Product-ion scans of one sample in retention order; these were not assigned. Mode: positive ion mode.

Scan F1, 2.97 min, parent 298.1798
285.159 999
166.085 817
225.138 585
212.131 544
213.139 483
178.086 405
211.123 392
272.150 362
271.144 347
152.070 294
126.090 273
180.101 244
286.163 218
226.144 214
148.076 196
198.114 169
227.155 127
270.131 122
124.073 112
273.163 110
160.081 105
257.135 100

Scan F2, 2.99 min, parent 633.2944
508.214 999
401.136 826
633.298 386
383.128 286
509.209 251
576.388 185
526.228 160
255.211 145
622.021 144
399.096 131
402.141 104
595.344 101
470.260 98
403.147 94
508.154 84
384.124 79
398.093 75
435.242 74
345.181 69
401.068 67
524.185 64
149.095 61

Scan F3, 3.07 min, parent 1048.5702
1048.562 999
430.367 32
255.215 24
1030.551 21
273.222 20
431.378 18
163.057 17
177.061 16
223.060 15
1031.572 13
256.215 12
295.097 11
97.029 11
592.395 11
592.424 11
173.062 10
272.207 10
412.360 10
762.047 10
393.156 10
892.916 10
91.059 10

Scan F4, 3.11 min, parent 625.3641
622.029 999
623.032 301
540.007 160
477.990 65
468.248 52
558.017 47
541.011 44
475.994 39
393.972 36

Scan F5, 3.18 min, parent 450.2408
325.155 999
326.156 182
430.331 164
310.131 61
431.333 55
429.322 45
450.238 39
448.350 35

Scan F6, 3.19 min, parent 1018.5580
1018.556 999
177.057 80
688.039 73
295.100 64
416.359 64
808.492 64
622.019 62
151.113 62
768.487 60
801.648 60
397.277 60
270.172 59
857.540 58
1015.969 56
461.889 55
358.138 55
315.122 54
296.102 53
331.156 53
488.138 53
207.064 53

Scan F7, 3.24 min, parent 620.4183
540.006 999
477.990 367
558.017 316
475.993 206
393.971 205
455.988 181
413.978 128
415.973 112
331.953 95
541.008 91
289.943 66
457.983 65
351.961 58
290.927 47
353.956 41
478.990 40
373.967 39
269.937 34
287.948 33
395.967 33
291.940 31
333.950 31

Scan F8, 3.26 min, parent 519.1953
519.192 999
473.186 246
474.184 78
261.101 72
121.032 57
108.054 52
180.103 51
400.152 51
473.127 50
509.276 48
129.071 48
296.065 48
181.013 47
368.156 47
416.191 47
322.087 46
329.965 45
433.951 45
349.221 44
195.064 43
297.179 42
107.048 42

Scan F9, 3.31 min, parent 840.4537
840.452 999
177.056 41
469.013 34
780.465 33
164.076 32
630.706 32
622.037 31
145.054 30
374.086 29
416.359 29
144.120 29
408.160 28
130.069 28
149.095 27
203.096 27
237.967 27
820.437 27
262.047 27
374.890 26
243.139 26
330.070 26
360.915 26

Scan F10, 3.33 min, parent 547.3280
298.168 999
422.245 472
297.159 322
547.325 282
272.153 268
423.248 221
299.171 208
271.144 118
273.154 64
424.254 55
225.135 46
421.228 35
298.113 32
545.319 32
255.149 31
420.229 31

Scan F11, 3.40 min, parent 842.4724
842.468 999
353.108 70
391.108 51
330.188 49
269.141 45
329.138 45
257.142 44
618.272 42
260.098 41
417.213 40
294.134 39
784.325 38
266.085 37
267.095 37
307.094 37
468.173 37
199.070 37
300.113 37
521.168 37
553.027 37
644.012 37
445.205 36

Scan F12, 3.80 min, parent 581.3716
424.260 999
300.184 666
422.246 629
549.343 590
299.177 398
423.249 310
425.267 250
579.409 209
578.400 205
550.339 198
385.135 168
285.162 132
257.166 130
547.328 121
245.164 111
161.135 106
301.184 104
317.081 94
207.099 87
408.222 85
386.125 76
413.176 74

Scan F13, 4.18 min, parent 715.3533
715.356 999
553.287 125
421.142 85
713.337 69
219.901 52
103.056 46
337.109 46
225.136 45
261.058 45
366.113 45
174.089 44
145.100 43
167.078 42
481.300 41
214.026 40
368.165 40
285.152 40
339.133 40
530.226 40
201.053 39
311.104 38
456.328 38

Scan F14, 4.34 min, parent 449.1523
286.027 999
318.049 154
287.035 141
288.028 133
121.101 101
320.049 94
145.099 79
260.031 76
210.105 68
183.128 67
120.088 65
227.081 65
177.093 65
131.087 63
132.090 63
291.146 63
126.091 63
171.115 62
391.214 59
341.237 58
148.048 55
366.144 54

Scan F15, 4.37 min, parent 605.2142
480.128 999
481.131 247
315.056 158
406.094 68
479.124 54
482.131 49
126.093 39
462.121 36
603.193 35
316.049 33
478.116 32

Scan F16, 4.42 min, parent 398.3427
398.342 999
98.096 5

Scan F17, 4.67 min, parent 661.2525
619.241 999
620.239 384
661.250 319
559.218 227
621.243 221
587.211 138
560.222 84
622.244 69
602.019 67
561.210 63
591.246 61
590.235 40
588.209 36
644.258 36
659.343 30

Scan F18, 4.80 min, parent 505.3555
256.193 999
255.187 879
505.354 224
257.192 221
381.276 186
380.265 115
241.165 80
382.283 78
149.098 69
100.027 58
362.190 57
185.133 56
191.105 50
259.180 49
93.073 48
153.055 48
199.145 48
337.201 48
305.214 47
217.163 45
487.043 45
107.086 44

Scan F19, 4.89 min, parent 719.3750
409.162 999
333.202 502
410.168 204
334.205 128
411.166 44
717.364 35
336.135 34
187.051 34
282.059 32
257.146 31
331.176 31
230.107 30

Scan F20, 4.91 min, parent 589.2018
589.199 999
300.989 478
307.158 349
282.978 266
289.145 190
375.028 150
264.969 148
363.187 138
464.138 132
246.963 122
571.182 119
182.995 105
558.007 99
357.022 84
98.971 81
309.168 77
203.026 71
461.146 70
529.177 70
327.163 66
487.174 66
290.162 65

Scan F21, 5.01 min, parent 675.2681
633.254 999
634.260 466
675.267 265
573.233 216
635.253 210
602.234 96
601.229 77
574.241 69
575.238 62
636.255 50
557.187 42
672.336 42
576.239 38
574.177 38
214.182 37
602.026 35
209.156 31
634.177 30

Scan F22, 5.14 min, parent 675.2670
675.268 999
660.245 168
661.246 86
555.191 50
644.250 45
645.243 36
662.245 36
643.240 28
556.190 24
573.198 18
557.207 13
617.221 13
658.256 11
657.262 11
646.255 11
497.178 10
531.214 10
498.188 10
646.231 10
663.241 9
574.200 8
647.243 8

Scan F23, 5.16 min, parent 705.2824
705.276 999
646.267 74
690.258 72
400.136 69
631.238 63
616.235 59
95.087 59
615.253 58
647.253 53
587.241 52
512.162 48
644.010 48
647.290 45
514.177 43
673.243 43
485.177 42
531.236 40
602.013 40
333.199 38
586.224 38
441.299 37
645.263 36

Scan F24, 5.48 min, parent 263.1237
149.011 999
131.001 822
167.024 527
191.022 200
98.975 168
97.028 158
112.990 147
134.993 110
95.087 106
91.055 105
217.076 104
105.071 77
227.023 71
203.019 70
152.991 69
177.015 62
195.014 60
197.014 60
129.069 59
170.995 58
100.990 57
131.090 54

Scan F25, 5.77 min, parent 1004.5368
285.244 999
426.262 463
286.246 317
365.206 217
408.245 180
427.270 136
561.266 122
254.248 111
335.258 105
617.233 95
353.264 68
261.220 60
623.254 59
428.272 58
262.228 55
387.352 53
617.180 52
198.049 50
409.250 50
531.335 49
351.304 48
138.061 44

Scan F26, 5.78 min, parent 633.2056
333.152 999
335.258 216
372.990 184
334.152 170
374.987 142
371.982 130
336.263 124
314.974 114
262.930 112
233.014 104
332.145 92
298.956 87
121.102 83
318.967 82
270.951 68
218.022 67
633.201 66
407.187 62
354.969 58
213.163 55
187.980 55
219.211 55

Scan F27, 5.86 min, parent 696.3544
537.303 999
261.222 395
358.164 214
262.227 157
353.271 145
358.669 102
277.141 94
163.148 80
243.213 74
293.048 74
538.317 66
219.050 58
173.134 56
145.050 55
347.093 52
335.256 52
161.134 50
163.054 49
137.132 47
553.272 47
337.282 46
279.041 45

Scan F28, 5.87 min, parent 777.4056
777.407 999
470.217 83
267.159 82
469.197 82
155.075 75
297.062 74
333.154 72
407.191 69
309.021 66
243.073 63
283.085 60
199.150 57
293.205 54
453.284 54
121.077 52
159.113 52
250.158 51
321.052 49
408.191 47
493.125 47
519.343 47
127.039 46

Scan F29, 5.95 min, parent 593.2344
593.235 999
300.988 540
264.969 412
282.976 361
311.190 282
375.033 193
533.214 107
329.194 92
201.002 91
293.179 91
575.235 85
240.965 83
312.192 77
117.964 73
201.122 73
253.077 71
259.211 69
375.225 66
367.214 65
357.015 64
128.073 63
297.131 63

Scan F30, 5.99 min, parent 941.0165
187.107 999
129.102 184
188.111 166
316.149 98
209.091 91
499.298 84
120.082 76
410.244 74
298.144 68
849.399 62
85.077 58
181.100 55
228.141 53
442.219 53
824.399 53
372.274 52
383.209 52
228.170 52
282.126 51
258.144 51
607.280 51
136.077 50

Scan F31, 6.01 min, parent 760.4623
760.464 999
292.192 97
510.283 79
155.123 61
598.427 57
187.108 52
159.077 37
602.003 37
479.071 35
230.116 34
294.095 34
322.209 32
375.163 32
315.092 31
538.845 31
198.087 30
285.093 30
538.247 30
216.143 30
675.349 30
406.243 29
434.237 29

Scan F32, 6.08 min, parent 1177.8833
357.278 999
358.282 258
375.290 159
785.590 78
339.268 65
786.595 39
376.293 36
359.285 30

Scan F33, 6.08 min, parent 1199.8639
415.282 999
416.285 255
807.572 105
433.293 67
808.579 50
417.288 37

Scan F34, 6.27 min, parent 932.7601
187.108 999
209.093 194
129.101 153
499.288 122
316.146 121
188.110 119
500.219 113
613.309 67
215.141 65
298.145 65
841.920 61
187.072 58
350.137 58
355.149 58
302.029 56
365.143 56
313.219 53
290.087 53
500.278 50
344.161 50
539.020 50
365.219 49

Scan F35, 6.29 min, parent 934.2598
187.107 999
188.109 135
499.291 114
298.134 102
129.100 101
242.185 89
209.087 73
187.070 56
343.167 55
141.101 48
215.135 47
258.140 47
599.302 45
498.262 44
683.401 44
228.136 43
849.391 43
358.221 43
511.272 43
334.169 42
422.161 42
342.206 40

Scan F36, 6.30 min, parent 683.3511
353.171 999
354.175 171
371.178 135
307.169 108
353.120 95
299.258 58
659.189 54
299.174 47
131.087 46
265.136 46
623.044 44
111.044 43
261.224 43
394.210 43
203.107 43
559.348 43
439.276 42
351.254 40
308.171 39
399.133 39
651.953 38
363.315 38

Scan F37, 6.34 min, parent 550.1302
435.176 999
228.980 919
190.962 480
453.184 454
436.183 450
417.173 416
477.987 370
136.933 348
210.967 325
473.189 300
548.047 285
539.999 264
548.361 245
246.985 236
298.169 185
475.981 182
254.008 175
337.270 169
393.962 168
236.010 166
457.979 164
197.976 161

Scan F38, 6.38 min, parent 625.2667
622.027 999
623.030 329
540.005 157
477.987 66
558.016 56
541.009 49
393.970 44
625.260 43
475.995 38

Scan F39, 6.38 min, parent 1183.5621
603.284 999
377.263 795
604.279 235
378.262 158
585.259 115
619.254 92
603.196 79
586.260 71
844.721 67
141.059 66
507.310 66
605.289 66
338.284 64
359.254 57
625.276 54
182.168 51
355.286 49
599.200 47
230.994 45
442.101 45
625.238 43
1051.825 42

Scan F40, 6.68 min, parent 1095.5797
539.286 999
239.236 270
540.291 252
313.273 116
541.286 95
191.000 63
240.240 49
257.246 31

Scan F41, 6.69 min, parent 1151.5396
595.246 999
596.248 314
613.255 127
597.244 108
614.263 41

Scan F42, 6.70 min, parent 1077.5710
539.287 999
540.288 268
313.272 228
239.237 221
191.001 71
541.297 53
209.011 45
314.274 37
257.245 36
1077.568 34
239.209 33
127.038 32

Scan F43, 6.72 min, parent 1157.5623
601.262 999
602.263 297
603.265 109
596.244 108
597.252 98
595.245 84
599.240 49

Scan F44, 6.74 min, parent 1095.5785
539.287 999
537.302 332
239.236 285
540.291 248
538.306 120
313.274 112
541.289 78
191.000 72
240.241 49
209.010 35

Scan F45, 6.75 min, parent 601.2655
601.261 999
270.987 108
198.963 53
339.292 37
599.238 37
595.252 36
203.072 36
333.157 35
134.995 34
293.055 30
314.204 30
219.019 29
162.110 28
186.096 28
557.990 28
270.929 28
335.211 27
214.953 27
263.147 27
271.165 27
286.977 25
455.972 25

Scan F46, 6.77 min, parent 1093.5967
539.287 999
537.302 785
239.236 286
538.305 229
540.292 224
313.273 130
190.999 49
541.289 43
209.012 37
240.237 35

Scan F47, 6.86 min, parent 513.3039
513.300 999
119.088 47
323.250 45
95.086 40
511.333 40
261.216 38
347.165 38
135.113 36
330.860 36
471.314 36
276.162 36
109.090 35
151.077 35
300.243 35
331.177 34
172.985 33
241.073 33
197.081 33
163.065 32
392.134 32

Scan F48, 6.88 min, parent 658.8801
313.274 999
239.236 980
658.878 859
416.353 466
314.275 345
161.130 266
240.239 241
347.171 229
417.351 202
147.116 168
622.036 168
650.369 159
255.211 152
257.252 141
331.289 136
649.881 128
266.143 112
347.677 101
258.253 98
163.059 93
321.047 90
241.234 89

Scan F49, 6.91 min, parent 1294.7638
1294.761 999
416.350 172
398.340 81
255.212 66
838.616 56
417.355 55
273.220 52
423.273 39
261.222 39
839.630 26
405.266 24
695.494 23
145.053 22
387.253 21
163.062 16
399.342 16
243.209 15
677.381 14
424.282 13
1276.746 13
256.208 12
1277.774 12

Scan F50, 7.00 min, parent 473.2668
433.232 999
313.274 686
449.197 426
412.325 410
308.945 356
255.209 296
190.963 202
161.134 189
415.229 186
195.002 182
228.983 177
413.329 161
467.212 158
431.186 137
165.092 130
176.994 116
394.312 113
365.281 111
210.968 85
364.967 83
449.130 79
121.063 78

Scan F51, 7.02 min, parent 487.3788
487.373 999
313.271 144
165.089 67
314.275 62
177.128 45
449.188 39
345.156 38
437.188 38
148.998 38
188.917 37
376.246 37
419.171 35
248.977 34
166.101 34
111.117 33
301.209 32
107.082 30
168.081 30
379.117 30
381.031 30
405.985 30
359.058 29

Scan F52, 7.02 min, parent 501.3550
501.356 999
218.996 208
337.269 155
104.109 126
499.341 121
499.368 107
317.177 100
335.186 93
257.008 89
338.274 70
498.321 58
203.069 46
318.190 44
373.209 43
200.985 43
172.949 40
167.093 37
438.196 37
217.042 36
151.090 36
190.956 36
175.151 35

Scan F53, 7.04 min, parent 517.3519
517.347 999
515.372 114
313.269 97
459.248 88
515.333 86
208.108 76
104.105 73
167.109 71
176.995 67
145.047 66
184.077 63
225.045 63
280.977 61
246.955 60
259.190 53
156.138 53
349.156 53
329.164 52
199.014 51
357.219 50
308.283 50
335.257 50

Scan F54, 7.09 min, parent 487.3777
487.376 999
313.273 998
314.278 268
155.009 173
98.985 81
315.279 79
173.018 76
437.194 60
419.176 59
239.235 56
420.176 44

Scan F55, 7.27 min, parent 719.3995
719.397 999
491.264 236
469.203 93
492.264 51
307.226 44
470.207 34
493.275 19
285.100 17
285.174 12
97.030 11
193.126 11
469.281 10
491.158 10
717.375 10
471.215 9
121.102 8
127.037 8
163.077 8
215.116 8
337.195 8

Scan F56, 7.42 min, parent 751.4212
751.422 999
491.262 218
501.228 124
283.150 66
155.066 51
180.079 50
492.186 47
337.276 45
441.993 43
749.508 43
162.020 42
204.984 41
331.113 40
592.434 40
298.059 39
483.355 39
543.230 38
433.336 38
445.179 38
492.257 37
615.264 37
481.158 37

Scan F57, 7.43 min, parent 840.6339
840.628 999
255.204 138
754.656 96
822.630 95
161.132 75
121.097 72
135.116 71
273.225 68
269.203 67
742.379 66
346.268 65
114.094 63
274.226 62
823.618 60
255.148 59
493.233 58
582.213 58
165.129 57
199.078 57
598.452 56
390.985 56
425.294 53

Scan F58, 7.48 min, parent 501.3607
501.354 999
499.373 233
204.977 76
109.103 70
186.965 57
344.023 53
150.954 52
457.164 52
493.203 51
485.284 50
414.232 49
443.243 49
423.182 47
247.133 46
133.099 44
288.139 44
204.952 43
145.102 42
177.090 41
190.961 41
209.985 41
265.109 41

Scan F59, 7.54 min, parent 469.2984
155.011 999
98.984 425
327.288 185
328.289 87
337.275 81
229.048 71
173.021 70
156.012 68
134.980 38

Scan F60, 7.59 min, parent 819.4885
819.483 999
491.260 217
817.461 211
817.639 201
816.635 168
569.291 80
255.215 57
492.260 56
501.356 50
351.218 44
247.205 44
640.465 44
817.570 43
487.376 42
273.182 40
445.222 40
403.292 39
442.206 37
463.152 36
229.159 34
240.216 34
742.175 33

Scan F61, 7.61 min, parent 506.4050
506.401 999
104.107 703
132.103 184
105.108 79
503.365 75
165.093 45
133.094 35
335.163 34
210.116 34
337.178 32
175.103 28
227.063 28
395.199 28
353.189 26
462.407 26
97.058 26
427.155 25
451.193 25
101.978 25
262.972 25
392.187 25
267.060 24

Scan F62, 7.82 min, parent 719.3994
719.395 999
441.174 226
519.291 109
442.177 51
717.386 49
520.297 35
491.259 28
492.266 15
185.043 14
443.180 12
469.196 12
201.073 12
717.475 11
119.084 10
243.086 10
281.175 10
323.274 9
335.256 9
557.345 9
307.227 9
165.093 9
259.209 9

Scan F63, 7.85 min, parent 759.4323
759.429 999
535.286 131
465.206 113
466.222 50
501.232 48
307.229 38
259.209 35
536.296 34
184.077 33
218.122 33
317.211 28
414.252 26
465.158 26
537.234 26
757.495 23
537.294 22
466.176 22
483.209 21
172.118 21
307.193 21
485.270 21
291.196 20

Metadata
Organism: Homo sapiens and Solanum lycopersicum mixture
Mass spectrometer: maXis
Preparation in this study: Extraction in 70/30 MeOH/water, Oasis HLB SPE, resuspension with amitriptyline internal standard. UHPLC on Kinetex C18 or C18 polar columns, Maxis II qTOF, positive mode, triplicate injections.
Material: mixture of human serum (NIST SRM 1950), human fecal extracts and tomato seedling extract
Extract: 70/30 methanol/water, SPE Oasis HLB
Serum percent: 0
Project: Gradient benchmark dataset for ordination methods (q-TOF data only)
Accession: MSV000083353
